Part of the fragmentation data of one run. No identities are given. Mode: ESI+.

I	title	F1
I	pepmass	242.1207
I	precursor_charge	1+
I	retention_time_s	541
Peak m/z,norm. int.
126.0272,46
138.8564,61
143.0437,71
151.0679,38
165.0852,86
170.0829,56
178.0890,39
181.1027,63
182.0538,885
182.8712,56
184.1727,87
186.0421,127
195.0394,75
199.2242,89
200.0629,339
205.1652,112
206.1525,97
207.0450,88
213.7520,59
224.0905,999
225.1587,440
232.9983,47

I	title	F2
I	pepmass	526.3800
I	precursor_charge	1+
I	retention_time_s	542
Peak m/z,norm. int.
104.1069,417
105.1102,133
184.0734,999
185.0770,376
186.0778,264
508.3669,121
526.3771,327

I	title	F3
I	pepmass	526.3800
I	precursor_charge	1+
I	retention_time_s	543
Peak m/z,norm. int.
183.9978,249
185.0176,110
186.0086,70
506.3331,42
507.3382,358
508.3274,999

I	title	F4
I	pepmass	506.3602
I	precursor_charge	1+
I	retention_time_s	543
Peak m/z,norm. int.
447.2979,975
448.1804,104
506.3547,999

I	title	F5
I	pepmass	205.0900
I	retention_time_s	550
Peak m/z,norm. int.
119.1067,33
145.1006,30
157.9759,34
205.0863,999

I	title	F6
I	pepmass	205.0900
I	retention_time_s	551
Peak m/z,norm. int.
95.0486,36
104.0833,203
107.0547,84
109.0930,65
141.1298,43
148.9756,999
163.1560,180
177.0011,63
187.1406,115
188.1124,41

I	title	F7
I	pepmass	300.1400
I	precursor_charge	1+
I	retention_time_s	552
Peak m/z,norm. int.
72.0399,35
112.0636,39
142.9561,41
168.1850,68
169.8851,43
186.1394,35
212.1749,51
221.2737,104
223.2096,51
227.2586,43
240.2279,260
241.1526,45
255.2294,166
259.2148,94
265.1176,97
273.1349,74
282.2695,773
283.2255,999
291.1838,37

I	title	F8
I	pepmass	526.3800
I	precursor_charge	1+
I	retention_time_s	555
Peak m/z,norm. int.
104.1069,433
105.1103,160
184.0735,999
185.0771,401
186.0778,275
465.2366,34
508.3671,126
526.3776,363

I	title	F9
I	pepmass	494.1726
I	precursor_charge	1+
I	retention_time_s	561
Peak m/z,norm. int.
281.3441,65
295.2330,115
304.0163,41
309.2538,38
388.7466,52
390.1590,62
391.4319,47
394.4023,47
409.8594,52
420.2388,68
431.4109,57
433.8793,93
436.2253,97
445.2150,60
448.2976,46
449.3483,49
459.2534,111
465.2805,39
475.4947,255
476.3653,999
477.3186,431
485.5352,245

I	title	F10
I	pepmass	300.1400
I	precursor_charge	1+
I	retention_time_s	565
Peak m/z,norm. int.
106.1059,86
110.0902,265
113.0387,121
127.1064,222
153.1817,148
168.0949,436
171.2009,63
184.1939,95
199.9975,73
202.1630,81
224.1779,89
226.2775,185
234.2371,65
241.0228,405
258.2736,431
259.0392,72
264.3036,84
265.1913,89
266.1850,106
272.2914,215
282.1667,999
283.1907,980

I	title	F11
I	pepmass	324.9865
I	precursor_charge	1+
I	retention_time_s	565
Peak m/z,norm. int.
111.0987,102
123.0492,146
136.9505,132
138.9476,126
165.1686,86
177.1276,57
181.1089,126
193.1511,61
197.0389,60
200.9919,59
207.1683,101
212.1295,85
236.9625,75
264.0374,75
265.0907,172
267.2104,166
279.1839,191
289.2157,165
293.2360,92
306.1967,267
307.2404,999
308.0530,117

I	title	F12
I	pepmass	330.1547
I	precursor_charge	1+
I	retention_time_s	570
Peak m/z,norm. int.
138.0793,36
145.0077,55
165.1232,40
169.1564,37
183.1057,40
186.0562,295
186.8494,71
207.0542,999
252.1094,31
253.9825,33
256.2027,41
258.0700,41
268.2904,176
269.2870,73
270.2144,48
271.1618,38
311.3542,46
312.2573,160
313.2249,235

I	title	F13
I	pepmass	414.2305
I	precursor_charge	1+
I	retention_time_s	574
Peak m/z,norm. int.
267.1910,102
279.0938,99
282.1998,91
295.2437,109
301.2531,750
302.2083,317
304.3214,93
313.3887,98
326.0999,99
327.0403,601
343.2596,100
345.0417,122
355.2286,176
356.1681,163
357.2283,742
368.2948,100
379.2630,194
391.7969,90
395.2967,865
396.3357,999
397.3033,628
405.9910,197

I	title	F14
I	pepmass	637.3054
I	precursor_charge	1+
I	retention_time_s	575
Peak m/z,norm. int.
306.8955,45
336.9821,160
393.0179,495
412.9877,73
449.1024,59
469.0543,130
525.1136,177
581.1988,999
619.3568,39

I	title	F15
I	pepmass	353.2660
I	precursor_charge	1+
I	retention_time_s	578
Peak m/z,norm. int.
95.1327,117
97.1255,92
109.0608,179
111.1283,112
123.0451,221
125.1473,109
127.1659,93
137.0796,271
151.1189,357
173.0931,149
191.0149,206
193.0793,303
205.2154,105
230.0233,674
233.2582,93
265.1655,135
275.3301,179
293.2153,246
295.2158,218
317.3330,317
335.2247,999
336.2468,94

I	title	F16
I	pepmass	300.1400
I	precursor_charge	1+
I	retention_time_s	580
Peak m/z,norm. int.
93.0226,71
96.0841,57
139.1425,153
151.1017,72
155.1215,125
166.0836,61
187.0101,128
192.0598,118
202.2184,85
214.8618,313
217.8258,285
224.0740,55
227.1566,90
238.2314,166
241.1001,372
242.0944,145
254.2498,136
257.9124,69
258.7909,125
264.1002,90
282.2389,999
283.1954,723

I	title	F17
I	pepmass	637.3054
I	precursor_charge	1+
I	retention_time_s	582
Peak m/z,norm. int.
183.9668,107
337.0301,34
392.9963,90
525.0605,64
581.1596,999

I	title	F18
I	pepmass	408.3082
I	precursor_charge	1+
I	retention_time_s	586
Peak m/z,norm. int.
136.9520,36
206.2632,43
220.0848,167
221.1798,994
222.2082,211
248.2499,97
249.1568,275
250.1538,999
266.1626,913
294.0808,48
323.3383,35
334.2289,215
348.0977,75
361.4466,33
362.3743,528
366.1634,36
367.1856,42
373.1223,61
380.4101,44
390.1964,286
391.3568,78
406.3665,88

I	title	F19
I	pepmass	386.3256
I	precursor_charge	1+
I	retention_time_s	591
Peak m/z,norm. int.
97.0689,80
123.0231,129
153.0351,107
207.2311,92
238.2575,103
254.2159,68
256.9064,68
272.8110,80
297.3535,147
298.3513,152
309.2164,144
312.2911,91
323.0545,212
324.3316,161
329.0852,110
330.3098,183
340.6906,79
344.3058,76
350.0719,159
351.1787,224
368.2534,999
369.2815,440

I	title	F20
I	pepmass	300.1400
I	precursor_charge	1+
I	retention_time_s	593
Peak m/z,norm. int.
84.0479,34
97.1050,43
113.9991,105
123.0473,95
127.0302,102
145.1123,36
149.9056,79
158.9172,66
169.2067,103
169.8324,56
184.1169,32
215.0980,71
221.1230,38
227.1737,91
229.1701,93
240.1203,124
258.1004,141
265.2227,160
272.0574,43
283.2519,999

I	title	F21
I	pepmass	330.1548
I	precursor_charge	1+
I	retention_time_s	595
Peak m/z,norm. int.
145.1207,137
164.9271,34
169.0928,49
186.0666,236
187.1950,73
207.0607,999
208.1083,37
255.2570,51
256.2736,54
258.1643,61
268.2397,324
269.3168,61
270.1909,118
271.1118,95
272.1741,81
288.9334,35
290.0011,38
294.6996,40
298.3041,35
311.3539,62
312.1255,171
313.1674,291

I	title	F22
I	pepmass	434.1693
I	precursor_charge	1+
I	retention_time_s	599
Peak m/z,norm. int.
237.0120,323
385.0224,999
416.9155,211

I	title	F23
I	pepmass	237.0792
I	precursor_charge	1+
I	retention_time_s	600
Peak m/z,norm. int.
95.1071,35
98.9953,51
103.9858,999
105.0489,94
113.0032,31
123.0774,37
134.9799,32
159.1349,79
163.1537,76
171.2201,31
177.0766,114
178.1258,33
179.0880,130
191.2174,57
195.0479,80
201.2062,141
207.0284,33
209.9789,53
218.0049,174
219.0765,789

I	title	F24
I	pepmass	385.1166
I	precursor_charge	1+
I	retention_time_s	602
Peak m/z,norm. int.
149.0450,112
163.0606,999
181.0713,193
237.0797,53
281.0515,239
297.0463,45
299.0620,165
385.1174,40

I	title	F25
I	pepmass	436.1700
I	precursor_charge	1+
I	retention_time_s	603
Peak m/z,norm. int.
163.0606,138
165.0574,75
237.0796,888
238.0802,321
239.0761,999
387.1143,55

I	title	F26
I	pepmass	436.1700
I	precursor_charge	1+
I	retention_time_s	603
Peak m/z,norm. int.
237.0417,100
238.0654,52
239.0730,162
387.0291,999
418.4454,76
419.0921,162

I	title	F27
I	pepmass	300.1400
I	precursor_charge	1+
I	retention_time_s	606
Peak m/z,norm. int.
84.0756,75
106.0504,51
124.1538,58
137.0358,345
146.0068,55
154.1608,152
168.0667,153
221.2425,72
225.0823,88
226.2269,166
240.1780,193
240.9941,132
242.1242,108
253.2168,107
254.2172,174
257.2678,152
258.3142,250
263.8697,61
265.0711,102
269.2432,110
270.2358,76
283.0657,999

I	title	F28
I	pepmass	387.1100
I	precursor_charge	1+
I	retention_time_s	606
Peak m/z,norm. int.
149.0448,102
151.0418,49
163.0607,999
164.0600,152
165.0572,520
181.0712,221
182.0705,40
183.0678,67
239.0768,30
281.0512,77
282.0521,37
283.0486,284
299.0399,47
299.0648,48
301.0592,189
387.1156,58

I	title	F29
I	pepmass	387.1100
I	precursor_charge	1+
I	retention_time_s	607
Peak m/z,norm. int.
162.9816,999
163.9737,308
164.9620,637
180.9456,72
283.0615,54
369.2261,32

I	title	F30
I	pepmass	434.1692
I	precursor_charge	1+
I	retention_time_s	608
Peak m/z,norm. int.
237.0291,291
385.0558,999
416.9225,218

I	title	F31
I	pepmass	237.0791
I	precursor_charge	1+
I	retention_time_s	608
Peak m/z,norm. int.
73.0191,118
104.1207,184
109.0206,326
111.0625,154
112.9859,67
137.0962,32
146.9431,32
149.1102,58
159.0960,100
161.1270,169
171.1113,292
177.0414,159
179.1696,302
181.1983,246
190.8682,198
201.0070,149
208.1483,108
209.1293,42
219.1252,999
225.0281,60

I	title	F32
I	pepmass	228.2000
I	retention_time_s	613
Peak m/z,norm. int.
97.0660,39
151.0488,32
175.0563,442
193.0995,999
210.2145,180
211.1097,946

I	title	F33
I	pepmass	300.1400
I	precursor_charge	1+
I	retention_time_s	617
Peak m/z,norm. int.
112.9865,74
128.1425,40
150.1990,81
167.9614,239
188.1927,192
193.9826,91
198.1223,136
211.1031,58
212.1714,68
215.1102,141
234.9473,116
236.0967,108
240.1208,111
243.0389,178
245.0832,46
254.1220,124
255.3135,48
257.2266,56
258.0306,52
259.1480,69
282.2191,828
283.1334,999

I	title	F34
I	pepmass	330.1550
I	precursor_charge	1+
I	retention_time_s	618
Peak m/z,norm. int.
124.0784,48
137.0214,32
137.9724,35
145.1053,76
165.1009,51
185.9514,384
187.0623,41
197.0283,32
198.1975,42
207.0705,999
253.1011,37
254.1895,59
255.0965,54
256.1191,48
258.1063,44
268.2382,265
272.1892,102
311.2714,89
312.2306,161
313.1475,225

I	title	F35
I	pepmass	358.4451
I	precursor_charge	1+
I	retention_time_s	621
Peak m/z,norm. int.
148.9155,157
158.0818,138
180.9026,344
185.0182,184
197.0555,190
213.0988,139
252.1871,234
266.1852,227
267.2281,217
267.9756,161
282.2859,479
284.2608,436
289.1371,378
294.9574,158
298.1024,245
298.9568,280
300.0689,183
300.9853,141
313.3143,206
314.2561,172
340.2956,999
341.3317,585

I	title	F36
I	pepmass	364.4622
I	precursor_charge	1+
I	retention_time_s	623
Peak m/z,norm. int.
186.2357,85
209.0854,94
247.0729,75
251.1535,134
252.0865,71
276.1409,104
277.2515,184
279.9561,172
285.2045,69
300.2384,70
305.0359,195
307.2409,267
319.0125,213
320.1991,103
328.2112,138
332.3144,67
334.1906,80
337.0687,237
346.4129,999
347.1893,563
355.0010,215
356.1106,186

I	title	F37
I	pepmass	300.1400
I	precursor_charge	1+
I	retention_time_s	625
Peak m/z,norm. int.
73.0916,211
102.0682,48
111.9568,63
121.9129,98
153.9833,156
159.1343,50
161.0926,85
163.0476,63
167.1268,138
179.9495,49
189.9129,164
211.9453,101
220.0494,506
222.1224,89
230.0256,47
240.0978,174
245.2847,126
251.1415,51
264.1505,101
265.1163,66
282.1626,618
283.1379,999

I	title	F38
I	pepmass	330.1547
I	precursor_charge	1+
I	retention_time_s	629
Peak m/z,norm. int.
73.0587,41
145.1481,128
165.1356,103
181.1111,61
183.1637,46
186.1003,319
197.0483,124
206.0336,47
207.1271,999
252.1625,46
255.0487,105
256.1901,46
258.1249,83
268.2277,375
269.2876,136
270.1789,77
272.2613,125
295.2204,44
297.0847,53
311.2199,120
312.1720,247
313.1763,250

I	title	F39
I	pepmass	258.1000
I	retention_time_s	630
Peak m/z,norm. int.
71.0870,49
89.0334,54
99.9988,54
138.1787,111
147.0996,110
182.0130,44
188.1368,72
190.0823,46
199.1899,76
201.1631,157
215.0147,63
216.1034,53
222.0594,114
223.1383,186
240.2469,999
241.2228,728

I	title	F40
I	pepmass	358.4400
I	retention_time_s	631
Peak m/z,norm. int.
267.9679,136
269.9664,295
300.8464,92
317.8593,34
318.8565,999
328.8523,577

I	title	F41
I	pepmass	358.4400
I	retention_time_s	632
Peak m/z,norm. int.
133.1041,348
137.1016,175
178.1763,166
183.9440,215
214.2454,321
226.1913,543
227.1399,386
246.7802,398
255.3026,381
270.2507,224
271.1601,532
273.1348,378
284.2573,278
290.2776,148
298.1842,201
301.0822,376
312.3261,395
326.1485,271
328.2572,134
340.3296,999
341.2009,683
342.2126,201

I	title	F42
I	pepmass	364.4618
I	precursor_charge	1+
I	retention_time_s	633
Peak m/z,norm. int.
135.0792,83
163.0775,102
179.2130,95
251.1619,211
276.2937,169
277.3148,255
281.9901,121
301.2819,101
304.2736,83
305.0473,216
306.1233,388
307.2775,340
308.1330,139
318.2222,270
320.3086,193
322.9036,82
329.3227,170
336.9023,277
345.3765,197
346.2560,686
347.3309,999
354.9021,166

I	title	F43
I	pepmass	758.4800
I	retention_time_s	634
Peak m/z,norm. int.
149.0448,69
184.0734,999
221.0852,58
225.0443,39
281.0514,150
283.2634,39
299.0625,118
341.0166,98
355.0699,62
357.1459,56
359.0278,71
374.2063,36
385.2796,31
407.2551,50
415.0377,114
429.0873,62
505.2322,46
575.4283,421
699.4194,266

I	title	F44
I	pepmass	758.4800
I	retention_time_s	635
Peak m/z,norm. int.
183.9561,226
280.9668,223
299.1837,119
341.0372,92
355.0510,77
429.1118,187
503.0730,142
504.0701,85
505.3011,602
628.2795,79
673.2530,185
674.1633,108
689.8975,117
690.6193,223
698.4444,207
699.4371,999
700.4142,152
722.3727,102
726.5017,168
739.6218,117
740.5286,325
741.5643,210

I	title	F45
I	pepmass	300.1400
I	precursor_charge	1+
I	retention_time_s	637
Peak m/z,norm. int.
105.9801,61
113.1361,121
124.0528,66
143.1243,151
149.0918,53
156.1066,67
156.9761,84
166.1817,119
212.0234,124
226.2770,121
232.0502,89
236.1855,66
238.2531,89
240.1367,56
241.0950,67
255.0700,224
256.9382,154
264.1111,92
265.1843,122
266.2161,171
282.1921,845
283.2734,999

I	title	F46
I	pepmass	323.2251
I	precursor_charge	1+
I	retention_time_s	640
Peak m/z,norm. int.
121.0891,48
123.0441,154
133.1303,49
179.1414,92
191.0142,77
193.1344,59
195.0977,49
209.1160,165
221.1509,44
223.1888,94
235.2081,98
249.1453,57
261.1913,65
262.2321,55
263.1414,153
265.1440,181
277.1730,149
281.2339,50
287.2347,146
291.2383,58
305.1880,999
306.1624,70

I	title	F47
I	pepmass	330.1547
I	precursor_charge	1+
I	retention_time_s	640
Peak m/z,norm. int.
145.1045,77
186.0583,115
258.0979,13
330.1558,999

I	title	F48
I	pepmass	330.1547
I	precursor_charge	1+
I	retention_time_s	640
Peak m/z,norm. int.
125.1499,45
137.0435,80
138.0162,66
145.0287,135
168.8527,66
179.0927,47
182.9012,50
185.9992,375
196.9979,55
207.0459,999
254.2700,51
255.2545,127
268.1894,340
269.2508,80
270.1211,66
272.1875,86
283.0995,46
284.2600,64
295.0657,49
311.2593,48
312.1316,244
313.1707,209

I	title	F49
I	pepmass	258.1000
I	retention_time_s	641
Peak m/z,norm. int.
123.1143,54
128.1491,49
143.0528,76
146.1562,71
151.0476,79
160.1237,52
165.1287,60
167.8459,121
176.0612,85
186.1154,68
188.0067,206
196.0401,59
196.9142,82
198.0898,250
202.1956,59
204.1662,73
212.1967,109
214.0888,61
215.0868,224
223.1985,226
225.1014,48
241.2077,999

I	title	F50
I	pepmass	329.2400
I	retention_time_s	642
Peak m/z,norm. int.
97.1196,116
123.0290,144
137.0816,156
145.0895,143
181.0641,254
182.9956,278
186.1024,596
187.1454,160
195.0968,120
197.1098,486
206.2139,121
237.1661,210
251.0681,123
253.0261,355
255.1035,999
258.1422,242
268.2850,970
269.1818,388
270.1235,141
271.2098,172
283.2355,135
311.2091,707

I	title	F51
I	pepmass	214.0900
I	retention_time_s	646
Peak m/z,norm. int.
87.9007,82
123.1669,70
123.9868,32
130.0415,93
157.1455,285
158.0378,99
161.1419,85
169.1954,91
172.1838,750
173.0064,37
194.8647,33
196.1006,743
197.1660,999

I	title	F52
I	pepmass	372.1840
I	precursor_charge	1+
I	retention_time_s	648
Peak m/z,norm. int.
116.1395,256
123.1636,219
146.8351,99
166.0502,85
186.0052,169
207.1088,111
222.2690,100
260.2535,260
283.2964,267
289.9442,96
295.2837,145
297.2887,528
298.3217,143
302.2587,98
304.1394,120
309.3287,145
314.3298,574
331.0147,109
337.9550,101
354.3225,538
355.2449,999
356.1104,305

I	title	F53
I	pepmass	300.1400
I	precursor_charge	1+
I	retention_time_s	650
Peak m/z,norm. int.
98.0222,80
124.1021,103
137.0115,67
157.0739,67
165.0021,202
168.0511,327
171.1549,179
191.1231,104
208.8426,69
236.0980,162
240.1547,298
241.2440,43
242.0188,191
243.2304,141
245.2067,37
254.1881,117
264.0954,57
267.9850,506
273.0507,105
282.2223,779
283.2239,999

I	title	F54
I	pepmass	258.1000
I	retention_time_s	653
Peak m/z,norm. int.
108.0376,87
119.1190,75
124.1067,52
173.1024,39
184.1536,79
185.0828,66
189.0380,32
199.0939,236
201.1671,93
215.1257,223
216.1769,121
216.9222,87
218.0011,103
220.1548,75
222.1512,37
223.2637,50
235.0460,55
240.1939,924
241.0333,999

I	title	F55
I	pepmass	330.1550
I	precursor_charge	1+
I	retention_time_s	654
Peak m/z,norm. int.
124.0262,34
145.0801,71
165.1049,40
169.0473,48
186.0999,387
187.0763,192
206.1961,66
207.1671,999
244.9119,93
254.0481,55
255.2994,54
258.1037,134
263.1241,66
267.1932,35
268.2526,294
269.3277,164
270.2693,92
272.1272,91
288.1073,56
311.2023,47
313.2484,283
315.8156,77

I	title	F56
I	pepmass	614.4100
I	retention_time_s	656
Peak m/z,norm. int.
133.0294,46
227.2121,53
415.2083,309
493.0276,43
529.1462,85
554.1398,65
555.3569,50
556.1903,43
572.4262,58
579.4330,95
595.4866,83
596.4686,285
597.4372,999

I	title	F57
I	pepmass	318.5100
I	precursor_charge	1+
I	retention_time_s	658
Peak m/z,norm. int.
95.1197,769
107.0883,66
108.0846,196
110.1146,144
111.1162,999
112.0791,100
124.0805,162
127.0361,442
142.9792,231
190.1058,63
191.1513,311
207.2073,292
207.9797,110
222.2059,102
223.2295,200
254.2454,86
257.2250,94
267.2675,186
275.0309,60
275.9125,118
290.3393,64
299.9971,200

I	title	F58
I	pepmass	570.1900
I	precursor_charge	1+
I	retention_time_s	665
Peak m/z,norm. int.
370.9976,115
372.0070,104
372.9957,336
477.3419,34
505.0072,41
520.9848,999
553.4002,47

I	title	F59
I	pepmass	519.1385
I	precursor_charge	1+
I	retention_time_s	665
Peak m/z,norm. int.
102.0537,56
105.9281,56
147.0657,202
149.0449,619
167.0574,87
198.0827,54
210.8003,49
221.0845,177
223.0656,84
225.0433,94
234.2862,62
281.0515,999
299.0618,687
326.9658,216
328.8355,46
341.0168,173
344.9763,331
359.0287,113
385.0648,49
399.0463,50
415.0378,371
501.4303,67

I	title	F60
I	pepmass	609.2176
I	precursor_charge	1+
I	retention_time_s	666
Peak m/z,norm. int.
171.0851,123
309.1789,112
373.3446,73
379.2398,68
387.2001,91
417.0704,100
461.3703,78
489.3002,158
495.2032,70
503.5291,98
523.8662,265
535.4419,86
548.3995,122
549.3271,222
550.4221,178
551.4792,350
565.3150,83
572.9504,93
573.5545,99
590.4767,145
591.3964,999
592.3166,468

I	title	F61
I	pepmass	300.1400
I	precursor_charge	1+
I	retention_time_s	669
Peak m/z,norm. int.
114.0127,113
123.0787,138
124.1107,43
137.0334,60
144.1063,73
159.0225,311
165.1374,63
168.0132,267
202.2483,444
205.1344,290
225.2606,77
236.9464,93
240.1385,182
241.1878,89
245.0941,222
255.2396,53
258.1118,102
259.0949,155
259.8813,176
282.1841,999
283.1964,822
283.9354,267

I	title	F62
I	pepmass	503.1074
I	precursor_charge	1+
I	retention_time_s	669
Peak m/z,norm. int.
147.0658,272
149.0451,999
167.0557,145
221.0848,242
239.0955,84
281.0516,818
299.0622,613
326.9662,247
341.0182,222
344.9769,413
359.0292,175
415.0376,542

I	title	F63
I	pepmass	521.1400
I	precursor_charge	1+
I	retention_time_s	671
Peak m/z,norm. int.
264.2823,36
281.0222,161
282.0254,116
282.9803,272
299.0472,107
300.9196,62
417.0278,72
461.2378,57
463.1758,44
485.1853,65
502.3848,204
503.3647,327
504.9566,999

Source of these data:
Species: Homo sapiens
Mass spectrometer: LTQ Velos ETD
Preparation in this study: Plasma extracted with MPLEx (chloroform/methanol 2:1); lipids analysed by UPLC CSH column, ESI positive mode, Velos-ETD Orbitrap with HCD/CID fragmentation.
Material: blood plasma
Method: LC-MS/MS lipidomics, positive mode
Clinical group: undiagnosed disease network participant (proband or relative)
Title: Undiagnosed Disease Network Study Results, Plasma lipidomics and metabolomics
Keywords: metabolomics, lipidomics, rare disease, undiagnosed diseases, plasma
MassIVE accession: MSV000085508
